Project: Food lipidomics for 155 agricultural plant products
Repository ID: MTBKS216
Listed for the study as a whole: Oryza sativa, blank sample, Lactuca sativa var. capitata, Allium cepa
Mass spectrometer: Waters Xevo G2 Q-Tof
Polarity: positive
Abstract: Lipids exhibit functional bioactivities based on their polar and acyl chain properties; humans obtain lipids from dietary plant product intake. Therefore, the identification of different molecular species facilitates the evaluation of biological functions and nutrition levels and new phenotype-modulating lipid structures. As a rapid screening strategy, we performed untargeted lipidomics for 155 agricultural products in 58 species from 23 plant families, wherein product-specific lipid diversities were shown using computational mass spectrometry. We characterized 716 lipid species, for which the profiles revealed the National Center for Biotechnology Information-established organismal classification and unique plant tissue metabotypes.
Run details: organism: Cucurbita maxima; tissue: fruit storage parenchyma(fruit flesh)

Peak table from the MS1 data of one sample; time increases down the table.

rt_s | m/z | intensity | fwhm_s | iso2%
370 | 710.475 | 1.0e3 | 15 | -
370 | 884.735 | 9.1e2 | 7 | -
370 | 397.387 | 6.8e2 | 6 | -
370 | 886.648 | 6.4e2 | 7 | -
370 | 797.664 | 6.3e2 | 7 | -
370 | 784.580 | 5.6e2 | 13 | -
370 | 825.633 | 5.3e2 | 7 | -
370 | 798.680 | 5.1e2 | 7 | -
370 | 853.622 | 4.5e2 | 6 | -
370 | 869.710 | 3.8e2 | 5 | -
370 | 147.935 | 2.8e2 | 5 | -
371 | 911.753 | 8.2e2 | 3 | -
371 | 853.658 | 6.2e2 | 7 | -
371 | 759.581 | 5.2e2 | 8 | -
371 | 761.594 | 4.1e2 | 6 | -
371 | 847.722 | 3.9e2 | 5 | -
371 | 807.623 | 3.8e2 | 8 | -
371 | 691.516 | 3.5e2 | 13 | -
372 | 575.494 | 3.3e2 | 3 | -
372 | 841.669 | 5.9e2 | 6 | -
372 | 690.484 | 4.2e2 | 6 | -
372 | 535.428 | 3.3e2 | 4 | -
372 | 871.689 | 3.2e2 | 11 | -
373 | 758.531 | 7.2e2 | 8 | -
373 | 813.635 | 6.8e2 | 3 | -
373 | 1053.763 | 5.7e2 | 5 | -
373 | 673.482 | 3.3e2 | 7 | -
373 | 695.455 | 3.2e2 | 11 | -
373 | 778.534 | 2.5e2 | 11 | -
374 | 786.600 | 3.8e2 | 4 | -
374 | 409.294 | 3.4e2 | 4 | -
374 | 199.172 | 2.6e2 | 13 | -
374 | 555.452 | 8.7e2 | 4 | -
374 | 190.952 | 5.9e2 | 3 | -
374 | 866.678 | 4.0e2 | 2 | -
374 | 167.034 | 3.9e2 | 7 | -
374 | 788.616 | 3.8e2 | 3 | -
374 | 872.721 | 3.5e2 | 4 | -
375 | 1074.805 | 1.0e3 | 4 | -
375 | 692.624 | 6.2e2 | 4 | -
375 | 671.459 | 4.5e2 | 13 | -
375 | 556.448 | 3.8e2 | 2 | -
375 | 814.632 | 3.6e2 | 5 | -
375 | 689.491 | 7.7e2 | 2 | -
375 | 690.512 | 7.1e2 | 3 | -
375 | 846.719 | 6.0e2 | 5 | -
375 | 869.679 | 3.2e2 | 3 | -
376 | 864.642 | 7.2e2 | 3 | -
376 | 427.308 | 5.0e2 | 5 | -
376 | 823.683 | 4.8e2 | 4 | -
376 | 810.614 | 8.2e2 | 10 | -
376 | 759.554 | 6.7e2 | 4 | -
376 | 757.566 | 5.9e2 | 3 | -
376 | 761.590 | 3.1e2 | 7 | -
377 | 898.725 | 5.4e2 | 3 | -
377 | 712.692 | 2.5e2 | 3 | -
377 | 998.796 | 2.4e2 | 3 | -
377 | 767.625 | 5.7e2 | 4 | -
377 | 392.292 | 4.1e2 | 10 | -
377 | 711.441 | 3.7e2 | 3 | -
377 | 867.694 | 3.0e2 | 7 | -
377 | 279.164 | 2.9e2 | 4 | -
377 | 551.430 | 2.8e2 | 3 | -
377 | 781.552 | 2.7e2 | 10 | -
378 | 865.693 | 5.6e2 | 4 | -
378 | 882.731 | 2.6e2 | 2 | -
378 | 812.609 | 8.9e2 | 7 | -
378 | 870.672 | 5.7e2 | 2 | -
378 | 861.723 | 5.5e2 | 4 | -
378 | 795.618 | 4.7e2 | 5 | -
378 | 147.933 | 4.6e2 | 5 | -
378 | 1030.813 | 3.8e2 | 5 | -
378 | 862.657 | 3.3e2 | 2 | -
379 | 1030.793 | 6.0e2 | 3 | -
379 | 883.723 | 3.9e2 | 4 | -
379 | 844.600 | 3.6e2 | 7 | -
379 | 846.684 | 2.7e2 | 2 | -
379 | 745.590 | 2.5e2 | 6 | -
379 | 713.505 | 2.5e2 | 10 | -
379 | 884.669 | 5.0e2 | 3 | -
379 | 871.705 | 4.7e2 | 12 | -
379 | 862.644 | 4.1e2 | 4 | -
379 | 852.655 | 3.9e2 | 6 | -
379 | 840.561 | 3.5e2 | 4 | -
379 | 786.618 | 3.5e2 | 7 | -
379 | 873.573 | 3.5e2 | 13 | -
379 | 873.626 | 2.8e2 | 2 | -
379 | 761.570 | 2.4e2 | 8 | -
380 | 793.591 | 6.6e2 | 4 | -
380 | 759.563 | 5.7e2 | 4 | -
380 | 1023.811 | 3.6e2 | 4 | -
380 | 429.371 | 3.1e2 | 3 | -
380 | 169.135 | 2.6e2 | 8 | -
380 | 710.476 | 8.4e2 | 9 | -
380 | 786.599 | 4.5e2 | 6 | -
380 | 1461.958 | 4.4e2 | 8 | -
380 | 207.159 | 4.0e2 | 21 | -
381 | 923.730 | 5.8e2 | 5 | -
381 | 693.461 | 4.7e2 | 6 | -
381 | 908.733 | 3.9e2 | 7 | -
381 | 848.693 | 2.6e2 | 6 | -
382 | 565.399 | 4.3e2 | 3 | -
383 | 712.492 | 8.2e2 | 14 | -
383 | 824.651 | 6.7e2 | 13 | -
383 | 147.928 | 5.5e2 | 6 | -
383 | 899.712 | 4.9e2 | 7 | -
383 | 870.682 | 4.5e2 | 7 | -
383 | 780.553 | 3.9e2 | 9 | -
383 | 834.247 | 3.5e2 | 6 | -
383 | 862.626 | 3.2e2 | 9 | -
383 | 847.658 | 8.1e2 | 14 | -
383 | 789.472 | 7.7e2 | 7 | -
383 | 765.577 | 7.1e2 | 10 | -
383 | 866.682 | 6.9e2 | 12 | -
383 | 757.569 | 4.9e2 | 13 | -
383 | 716.520 | 4.6e2 | 6 | -
383 | 209.085 | 3.7e2 | 11 | -
383 | 535.435 | 3.3e2 | 11 | -
383 | 199.170 | 2.4e2 | 7 | -
385 | 682.554 | 4.9e2 | 6 | -
385 | 900.666 | 4.4e2 | 9 | -
385 | 843.666 | 3.9e2 | 6 | -
385 | 690.484 | 3.3e2 | 7 | -
385 | 595.480 | 3.0e2 | 6 | -
386 | 886.743 | 9.2e2 | 8 | -
386 | 714.509 | 6.5e2 | 6 | -
386 | 791.482 | 5.2e2 | 6 | -
386 | 846.716 | 3.6e2 | 7 | -
386 | 567.411 | 3.1e2 | 8 | -
387 | 147.933 | 7.8e2 | 3 | -
387 | 861.629 | 6.0e2 | 7 | -
387 | 149.928 | 5.4e2 | 4 | -
387 | 761.601 | 3.9e2 | 6 | -
387 | 842.689 | 3.8e2 | 4 | -
388 | 671.460 | 4.5e2 | 7 | -
388 | 685.594 | 4.2e2 | 3 | -
388 | 811.643 | 4.1e2 | 6 | -
388 | 872.574 | 3.5e2 | 5 | -
388 | 786.606 | 2.4e2 | 6 | -
389 | 693.437 | 2.5e2 | 6 | -
389 | 758.580 | 7.8e2 | 8 | -
389 | 768.625 | 5.1e2 | 8 | -
389 | 392.285 | 3.3e2 | 3 | -
389 | 419.318 | 3.0e2 | 6 | -
389 | 783.585 | 2.6e2 | 4 | -
390 | 710.486 | 1.0e3 | 2 | -
390 | 864.668 | 8.6e2 | 7 | -
390 | 706.628 | 3.6e2 | 4 | -
390 | 871.574 | 8.6e2 | 4 | -
390 | 859.713 | 8.1e2 | 4 | -
390 | 760.578 | 6.2e2 | 11 | -
390 | 814.653 | 4.9e2 | 4 | -
390 | 695.481 | 3.1e2 | 3 | -
390 | 810.595 | 2.4e2 | 6 | -
391 | 749.623 | 7.7e2 | 3 | -
391 | 848.654 | 5.9e2 | 12 | -
391 | 772.278 | 4.7e2 | 2 | -
391 | 693.452 | 4.2e2 | 2 | -
391 | 685.617 | 4.1e2 | 1 | -
391 | 773.288 | 3.9e2 | 4 | -
391 | 199.165 | 3.1e2 | 5 | -
391 | 784.580 | 2.7e2 | 7 | -
391 | 711.459 | 8.1e2 | 2 | -
391 | 756.537 | 6.9e2 | 4 | -
391 | 782.575 | 4.5e2 | 6 | -
391 | 1460.971 | 4.4e2 | 3 | -
391 | 392.279 | 2.8e2 | 2 | -
392 | 712.480 | 5.8e2 | 4 | -
392 | 814.669 | 5.4e2 | 3 | -
392 | 884.696 | 2.7e2 | 3 | -
392 | 279.159 | 6.0e2 | 6 | -
392 | 749.612 | 6.0e2 | 2 | -
392 | 768.568 | 5.7e2 | 1 | -
392 | 1052.834 | 4.0e2 | 5 | -
392 | 837.619 | 2.6e2 | 3 | -
392 | 149.023 | 1.0e3 | 13 | -
392 | 694.657 | 3.3e2 | 2 | -
392 | 879.647 | 3.3e2 | 3 | -
392 | 694.450 | 2.4e2 | 2 | -
392 | 783.585 | 2.4e2 | 2 | -
392 | 760.588 | 7.0e2 | 4 | -
392 | 689.486 | 6.6e2 | 5 | -
392 | 772.266 | 5.2e2 | 3 | -
392 | 694.634 | 4.9e2 | 4 | -
392 | 796.650 | 3.3e2 | 1 | -
392 | 816.667 | 2.8e2 | 1 | -
392 | 535.417 | 2.6e2 | 3 | -
392 | 169.135 | 2.5e2 | 2 | -
393 | 794.620 | 8.6e2 | 3 | -
393 | 872.568 | 6.0e2 | 4 | -
393 | 711.478 | 5.4e2 | 5 | -
393 | 714.502 | 3.4e2 | 7 | -
393 | 844.661 | 8.0e2 | 2 | -
393 | 750.626 | 6.0e2 | 3 | -
393 | 870.627 | 3.3e2 | 2 | -
393 | 1462.000 | 3.0e2 | 4 | -
393 | 848.671 | 3.0e2 | 2 | -
393 | 581.454 | 7.9e2 | 2 | -
393 | 885.735 | 5.2e2 | 7 | -
393 | 780.525 | 3.8e2 | 2 | -
